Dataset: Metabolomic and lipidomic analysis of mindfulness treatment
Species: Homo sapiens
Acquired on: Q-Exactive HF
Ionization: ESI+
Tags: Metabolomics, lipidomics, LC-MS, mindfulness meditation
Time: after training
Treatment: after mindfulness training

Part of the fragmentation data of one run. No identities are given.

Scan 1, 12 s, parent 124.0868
#Mass  Relative intensity (%)
124.0870  100
119.0190  88
101.0085  18
83.0610  15

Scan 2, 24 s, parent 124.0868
#Mass  Relative intensity (%)
119.0190  100
124.0868  93
101.0087  23
83.0608  11
107.0601  2

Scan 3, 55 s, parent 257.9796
#Mass  Relative intensity (%)
194.0185  100
257.9801  57
62.9824  46
125.9358  29
166.0231  19
241.1991  14
126.9434  9
155.0338  7
178.0230  3
211.0013  2

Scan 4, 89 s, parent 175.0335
#Mass  Relative intensity (%)
175.0337  100
70.0658  16
119.0861  7
133.1009  6
116.0710  6
62.9825  5
158.0916  5
60.0564  5
105.0701  5
130.0970  4

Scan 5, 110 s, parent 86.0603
#Mass  Relative intensity (%)
86.0605  100
69.0705  11
58.0660  1

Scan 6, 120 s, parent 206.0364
#Mass  Relative intensity (%)
164.0150  100
161.0520  36
182.0256  22
146.0045  15
118.0461  11
119.0304  11
179.0627  9
189.1144  4
143.0412  3
202.1442  3
182.9437  3
120.1234  3
121.9936  3
61.9916  2
187.0301  2
172.0464  2

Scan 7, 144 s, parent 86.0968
#Mass  Relative intensity (%)
86.0969  100
69.0704  10
69.0343  1

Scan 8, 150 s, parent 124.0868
#Mass  Relative intensity (%)
119.0190  100
124.0868  46
101.0087  25
83.0609  5

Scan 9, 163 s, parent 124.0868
#Mass  Relative intensity (%)
119.0190  100
124.0871  39
101.0087  22
83.0608  6

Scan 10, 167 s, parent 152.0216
#Mass  Relative intensity (%)
58.0659  100
59.0738  63
56.9651  14
152.0197  13

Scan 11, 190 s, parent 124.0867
#Mass  Relative intensity (%)
119.0189  100
124.0866  37
101.0086  22
83.0608  6

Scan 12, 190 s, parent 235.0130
#Mass  Relative intensity (%)
235.0134  100
98.9756  70
193.0031  68
116.9859  52
211.0131  30
134.9962  27
140.0013  5
56.9653  3
209.7624  2
158.0119  1

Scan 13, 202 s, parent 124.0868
#Mass  Relative intensity (%)
119.0190  100
124.0871  38
101.0085  21
83.0609  5

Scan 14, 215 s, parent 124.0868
#Mass  Relative intensity (%)
119.0190  100
124.0870  45
101.0086  23
83.0609  5

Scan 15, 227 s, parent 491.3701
#Mass  Relative intensity (%)
491.3707  100
473.3644  5
62.0517  4
486.7202  4
122.9660  3
70.0709  3

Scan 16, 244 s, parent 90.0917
#Mass  Relative intensity (%)
72.0813  100
90.0917  39
70.0657  10

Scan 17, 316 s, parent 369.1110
#Mass  Relative intensity (%)
369.1115  100
222.0434  99
240.0539  42
56.9655  39
178.0538  24
176.0380  15
204.0330  12
183.0330  9
196.0642  9
245.0587  6
351.0991  5
201.0435  4
192.0332  4
194.0490  3
165.0220  3
72.9602  3
208.0282  3
181.0168  2
163.0064  2

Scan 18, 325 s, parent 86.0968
#Mass  Relative intensity (%)
86.0969  100
69.0704  11
55.8257  1
61.3204  1
50.6817  1

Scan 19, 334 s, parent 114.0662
#Mass  Relative intensity (%)
114.0662  100
91.0578  24
73.0474  13
86.0720  8
71.0609  8
83.0302  7

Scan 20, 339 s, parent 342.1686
#Mass  Relative intensity (%)
319.1534  100
301.1426  40
206.0697  31
224.0800  16
189.0431  11
56.9655  11
337.1641  11
188.0592  10
160.0641  8
342.1688  7
171.0321  7
170.0484  6
142.0537  5
140.0379  5
158.0486  4
86.0969  4
284.1178  4
302.1269  3
72.9601  3
207.0535  3

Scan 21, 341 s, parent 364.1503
#Mass  Relative intensity (%)
341.1352  100
323.1248  40
176.0654  17
364.1529  11
359.1453  8
135.0023  8
322.0533  3

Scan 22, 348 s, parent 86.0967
#Mass  Relative intensity (%)
86.0968  100
69.0705  16
65.2157  2
82.6212  2

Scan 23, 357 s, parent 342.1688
#Mass  Relative intensity (%)
319.1534  100
206.0696  38
301.1427  37
224.0801  19
110.0713  18
56.9654  11
189.0423  9
188.0582  9
337.1625  7
170.0485  7
160.0640  6
142.0535  6
158.0484  5
140.0381  5

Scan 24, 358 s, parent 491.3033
#Mass  Relative intensity (%)
140.0681  100
257.1466  88
202.8246  6
50.9083  5
66.0375  5

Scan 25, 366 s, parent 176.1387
#Mass  Relative intensity (%)
118.0863  100
171.1936  13

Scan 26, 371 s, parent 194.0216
#Mass  Relative intensity (%)
194.0220  100
135.0440  19
58.0658  4
82.9052  1
135.0912  1

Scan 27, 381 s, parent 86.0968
#Mass  Relative intensity (%)
86.0969  100
69.0706  29
57.0581  8
58.0659  6
56.0503  3

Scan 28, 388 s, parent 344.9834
#Mass  Relative intensity (%)
104.9925  100
262.9808  99
344.9838  13
180.9779  2

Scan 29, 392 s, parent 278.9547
#Mass  Relative intensity (%)
158.9961  100
149.0231  60
177.0065  58
98.9756  53
136.9395  41
116.9861  34
219.0155  18
210.2015  15
263.3100  11
252.1811  11
95.0237  10
185.2099  9
270.9807  8

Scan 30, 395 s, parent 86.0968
#Mass  Relative intensity (%)
86.0969  100
69.0704  35
57.0579  8
52.9211  4
50.0189  4

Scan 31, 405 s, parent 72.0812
#Mass  Relative intensity (%)
72.0814  100
55.0549  92
57.0580  47
56.0502  11
53.0393  6

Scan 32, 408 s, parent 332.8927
#Mass  Relative intensity (%)
136.9399  100
193.9976  35
234.9164  23
178.0240  7
218.2640  4
89.0047  4
56.0820  3
98.9002  3
185.9602  3
85.9429  3

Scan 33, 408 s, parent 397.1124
#Mass  Relative intensity (%)
242.0784  100
183.0051  37
176.8753  36
193.9970  15
298.8134  6
160.9009  4
298.9228  4
88.0661  3
200.1405  3

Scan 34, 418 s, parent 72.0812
#Mass  Relative intensity (%)
55.0549  100
72.0814  98
57.0580  47
56.0502  11
53.0393  5

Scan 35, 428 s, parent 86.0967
#Mass  Relative intensity (%)
86.0968  100
69.0704  14
69.0340  7
58.0658  5

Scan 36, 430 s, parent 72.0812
#Mass  Relative intensity (%)
72.0813  100
55.0549  92
57.0580  46
56.0502  11
53.0393  6

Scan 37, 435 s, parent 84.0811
#Mass  Relative intensity (%)
84.0813  100
56.0502  30
67.0548  3

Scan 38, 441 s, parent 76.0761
#Mass  Relative intensity (%)
58.0658  100
59.0736  44
76.0762  26

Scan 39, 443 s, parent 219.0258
#Mass  Relative intensity (%)
98.9754  100
158.9960  84
118.9721  61
116.9855  41
162.0492  38
134.9955  31
62.9824  29
141.0003  26
158.0196  25
137.1069  24
203.1427  21
82.0023  20
92.9665  17
100.8916  16

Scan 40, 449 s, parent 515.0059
#Mass  Relative intensity (%)
268.9977  100
104.9925  78
186.9950  55
433.0036  6
351.0009  5

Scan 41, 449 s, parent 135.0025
#Mass  Relative intensity (%)
62.9824  100
104.9923  38
135.0027  18
116.9928  5
51.9408  4

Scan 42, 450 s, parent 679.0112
#Mass  Relative intensity (%)
104.9925  100
186.9950  92
268.9978  87
433.0038  44
515.0070  12
351.0008  11

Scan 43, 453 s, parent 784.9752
#Mass  Relative intensity (%)
128.9534  100
292.9589  41
456.9647  11
538.9680  10
374.9617  7
104.9924  3
620.9713  3
268.9975  2
186.9951  2
316.9203  2

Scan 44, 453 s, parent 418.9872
#Mass  Relative intensity (%)
104.9925  100
186.9951  59
268.9979  27
254.9822  24
172.9795  12
90.9770  8

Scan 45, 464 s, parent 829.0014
#Mass  Relative intensity (%)
268.9980  100
186.9951  96
104.9925  88
515.0073  25
433.0037  25
500.9914  20
254.9825  17
418.9889  10
351.0011  6
172.9796  6
336.9852  2

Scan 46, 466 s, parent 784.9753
#Mass  Relative intensity (%)
128.9534  100
292.9589  40
538.9677  12
456.9646  12
374.9620  8
620.9709  3

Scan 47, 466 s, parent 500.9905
#Mass  Relative intensity (%)
104.9925  100
268.9979  66
186.9951  62
254.9822  27
172.9796  8
90.9770  5
418.9876  3
351.0045  2
336.9843  2

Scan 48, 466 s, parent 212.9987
#Mass  Relative intensity (%)
212.9990  100
87.9775  14
62.9822  3
141.9981  2
96.0191  1
121.1557  1
93.0360  1
63.9578  1

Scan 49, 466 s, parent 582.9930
#Mass  Relative intensity (%)
104.9925  100
186.9951  75
268.9980  70
254.9823  23
418.9885  11
172.9797  9
433.0040  9
90.9768  4
351.0007  3
336.9844  3

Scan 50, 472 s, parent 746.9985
#Mass  Relative intensity (%)
104.9925  100
186.9950  96
268.9978  90
433.0036  33
254.9819  17
418.9878  16
500.9914  14
515.0071  14
351.0015  7
172.9794  6
90.9771  2

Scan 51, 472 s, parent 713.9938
#Mass  Relative intensity (%)
104.9926  100
186.9952  73
268.9977  73
378.9584  12
296.9561  11
61.9973  6
508.3530  6
627.7523  6
607.5035  6
82.0684  6
277.2833  6
381.2313  6
103.9063  5

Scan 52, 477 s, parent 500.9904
#Mass  Relative intensity (%)
104.9925  100
186.9950  70
268.9979  62
254.9823  28
172.9794  10
90.9771  6
418.9892  3
351.0004  2

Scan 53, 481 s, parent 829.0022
#Mass  Relative intensity (%)
268.9978  100
186.9951  99
104.9926  87
515.0068  26
433.0048  26
500.9935  16
254.9815  13
418.9897  11
128.9532  6
172.9788  3
351.0021  3

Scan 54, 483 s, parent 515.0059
#Mass  Relative intensity (%)
104.9925  100
268.9980  96
186.9951  71
433.0042  6
351.0008  5

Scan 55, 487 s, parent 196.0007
#Mass  Relative intensity (%)
132.0031  100
196.0011  25
116.9924  24
77.9693  13
104.0087  4

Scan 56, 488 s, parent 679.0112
#Mass  Relative intensity (%)
268.9979  100
186.9951  96
104.9925  86
433.0040  54
128.9535  22
515.0097  16
351.0001  14

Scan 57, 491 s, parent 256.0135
#Mass  Relative intensity (%)
134.0187  100
62.9824  26
174.0111  19

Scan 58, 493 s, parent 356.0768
#Mass  Relative intensity (%)
134.0186  100
245.0479  23
356.0772  14

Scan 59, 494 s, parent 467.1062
#Mass  Relative intensity (%)
134.0187  100
356.0773  48
245.0481  18
206.8392  2

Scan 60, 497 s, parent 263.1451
#Mass  Relative intensity (%)
104.9926  100
132.0767  64
90.0552  14
